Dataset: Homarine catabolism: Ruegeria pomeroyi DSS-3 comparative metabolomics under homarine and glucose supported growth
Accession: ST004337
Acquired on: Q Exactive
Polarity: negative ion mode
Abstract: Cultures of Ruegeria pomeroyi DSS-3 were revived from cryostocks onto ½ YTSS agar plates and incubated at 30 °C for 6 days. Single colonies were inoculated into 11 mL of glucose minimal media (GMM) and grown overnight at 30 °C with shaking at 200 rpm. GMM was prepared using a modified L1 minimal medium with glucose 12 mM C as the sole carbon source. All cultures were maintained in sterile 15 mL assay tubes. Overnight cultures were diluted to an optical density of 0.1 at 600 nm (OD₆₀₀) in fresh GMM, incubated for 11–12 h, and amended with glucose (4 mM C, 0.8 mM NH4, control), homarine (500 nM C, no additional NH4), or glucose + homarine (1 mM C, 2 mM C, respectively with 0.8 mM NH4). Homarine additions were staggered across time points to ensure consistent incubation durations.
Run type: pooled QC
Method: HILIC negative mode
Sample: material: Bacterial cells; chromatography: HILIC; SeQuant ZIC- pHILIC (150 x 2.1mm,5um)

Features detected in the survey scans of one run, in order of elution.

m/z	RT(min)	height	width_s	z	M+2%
130.027	10.06	4.2e4	12	-	-
221.154	10.06	3.7e4	10	-	-
92.024	10.07	3.3e5	13	-	-
148.051	10.07	2.7e5	28	-	-
82.040	10.07	2.6e5	31	-	-
108.019	10.07	1.3e5	8	-	-
125.034	10.07	1.1e5	24	-	-
84.019	10.07	9.4e4	7	-	-
167.057	10.07	9.2e4	53	-	-
134.071	10.07	8.2e4	20	-	-
165.077	10.07	6.8e4	19	-	-
82.048	10.07	5.5e4	33	-	-
72.008	10.09	6.1e4	52	-	-
301.998	10.11	7.8e4	9	-	-
61.037	10.11	4.8e4	9	-	-
108.038	10.11	4.5e4	11	-	-
63.999	10.12	7.5e4	71	-	-
135.055	10.12	5.4e4	24	-	-
139.050	10.12	4.9e4	12	-	-
207.051	10.14	6.7e4	10	-	-
226.910	10.14	5.8e4	20	-	-
370.869	10.15	2.3e5	78	-	-
61.017	10.15	2.1e5	5	-	-
87.019	10.15	6.5e4	33	-	-
199.170	10.15	6.3e4	86	-	-
203.093	10.15	4.0e4	22	-	-
82.029	10.17	3.3e5	9	-	-
95.024	10.17	1.4e5	13	-	-
138.066	10.17	1.2e5	13	-	-
71.013	10.17	9.3e4	30	-	-
84.990	10.17	5.3e4	10	-	-
118.050	10.18	1.4e5	14	-	-
292.016	10.18	4.6e4	9	-	-
112.014	10.18	4.5e4	8	-	-
152.046	10.18	4.3e4	7	-	-
115.003	10.20	3.2e5	16	-	-
133.059	10.20	6.6e4	14	-	-
202.073	10.20	6.4e4	26	-	-
61.027	10.20	5.8e4	12	-	-
157.036	10.20	5.7e4	10	-	-
313.931	10.23	1.4e5	102	-	-
372.866	10.23	4.8e4	10	-	-
105.045	10.25	2.6e5	8	-	-
146.035	10.25	6.7e4	17	-	-
221.154	10.25	4.7e4	14	-	-
185.082	10.25	4.2e4	16	-	-
61.017	10.28	2.2e5	6	-	-
115.006	10.28	5.4e4	24	-	-
311.902	10.30	1.8e5	58	-	-
188.939	10.30	5.4e4	20	-	-
293.891	10.31	1.3e5	78	-	-
162.959	10.31	7.4e4	12	-	-
117.091	10.31	4.1e4	30	-	-
69.008	10.34	7.4e4	7	-	-
134.071	10.34	7.2e4	19	-	-
68.013	10.36	2.5e5	17	-	-
95.024	10.36	1.2e5	18	-	-
218.963	10.36	7.4e4	34	-	-
113.034	10.36	7.2e4	7	-	-
189.087	10.36	7.0e4	12	-	-
67.029	10.36	6.3e4	20	-	-
84.019	10.36	4.5e4	14	-	-
90.009	10.38	6.3e4	13	-	-
61.026	10.38	4.8e4	38	-	-
112.014	10.38	4.2e4	13	-	-
226.907	10.39	5.6e4	38	-	-
140.985	10.39	4.9e4	38	-	-
372.865	10.39	4.0e4	15	-	-
216.921	10.41	7.5e4	34	-	-
195.939	10.41	5.5e4	17	-	-
138.030	10.41	5.1e4	14	-	-
134.864	10.41	4.5e4	11	-	-
272.883	10.42	3.9e4	14	-	-
332.884	10.44	1.0e5	54	-	-
314.873	10.46	3.8e4	24	-	-
96.968	10.47	1.8e5	58	-	-
136.936	10.47	7.1e4	49	-	-
175.954	10.47	5.1e4	16	-	-
72.992	10.47	4.5e4	4	-	-
121.028	10.49	1.4e5	69	-	-
312.899	10.49	1.2e5	67	-	-
156.954	10.49	4.8e4	27	-	-
123.055	10.50	1.8e5	19	-	-
96.055	10.50	6.6e4	7	-	-
171.138	10.50	6.5e4	30	-	-
161.083	10.50	4.2e4	14	-	-
156.951	10.50	4.2e4	29	-	-
101.034	10.50	3.4e4	14	-	-
169.097	10.50	3.3e4	8	-	-
233.924	10.52	2.7e5	99	-	-
354.866	10.52	8.0e4	26	-	-
300.904	10.52	6.1e4	42	-	-
341.109	10.52	4.4e4	7	-	-
157.011	10.52	4.1e4	13	-	-
116.927	10.54	1.9e5	68	-	-
108.055	10.54	6.3e4	14	-	-
146.035	10.54	4.7e4	6	-	-
168.049	10.54	4.6e4	11	-	-
156.056	10.54	4.5e4	8	-	-
133.040	10.54	4.2e4	14	-	-
